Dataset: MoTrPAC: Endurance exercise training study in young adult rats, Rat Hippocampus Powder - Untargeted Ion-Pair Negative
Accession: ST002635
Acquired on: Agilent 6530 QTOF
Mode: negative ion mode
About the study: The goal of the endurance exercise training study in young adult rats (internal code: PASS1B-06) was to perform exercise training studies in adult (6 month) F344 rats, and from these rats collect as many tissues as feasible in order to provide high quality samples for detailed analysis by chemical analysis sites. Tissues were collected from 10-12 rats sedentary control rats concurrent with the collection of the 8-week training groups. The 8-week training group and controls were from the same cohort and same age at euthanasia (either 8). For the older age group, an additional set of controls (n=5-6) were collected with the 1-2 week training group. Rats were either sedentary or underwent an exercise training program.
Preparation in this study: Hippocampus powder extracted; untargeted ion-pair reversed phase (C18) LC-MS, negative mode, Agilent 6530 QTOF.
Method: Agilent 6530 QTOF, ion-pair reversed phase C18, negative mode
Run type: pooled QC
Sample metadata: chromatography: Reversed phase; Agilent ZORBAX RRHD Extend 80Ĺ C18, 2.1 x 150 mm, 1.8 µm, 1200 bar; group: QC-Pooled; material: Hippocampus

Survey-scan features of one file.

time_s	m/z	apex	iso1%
735	629.996	1.3e3	-
735	765.989	1.2e3	-
735	442.020	1.2e3	-
735	725.968	1.2e3	-
735	772.975	1.2e3	-
736	621.001	3.7e3	31
736	614.986	3.5e3	29
736	459.970	3.5e3	-
736	532.982	3.2e3	22
736	623.977	3.0e3	-
736	696.989	2.8e3	37
736	574.971	2.3e3	-
736	703.003	2.3e3	-
736	626.954	2.0e3	-
736	656.974	2.0e3	-
736	778.989	2.0e3	-
736	601.981	1.9e3	-
736	681.009	1.8e3	45
736	430.329	1.7e3	-
736	222.952	1.6e3	-
736	741.950	1.5e3	-
736	702.944	1.5e3	-
736	620.933	1.4e3	-
736	820.979	1.4e3	-
736	558.993	1.3e3	-
736	416.982	1.3e3	-
736	462.945	1.3e3	-
737	541.974	3.8e3	-
737	377.967	3.0e3	-
737	535.957	1.8e3	-
737	310.905	1.6e3	-
737	299.006	1.5e3	-
737	380.941	1.4e3	-
737	276.992	1.2e3	-
738	501.958	2.1e3	-
738	823.958	1.2e3	-
739	498.984	2.7e3	22
739	301.981	1.3e3	-
739	783.937	1.3e3	-
741	408.056	1.4e3	-
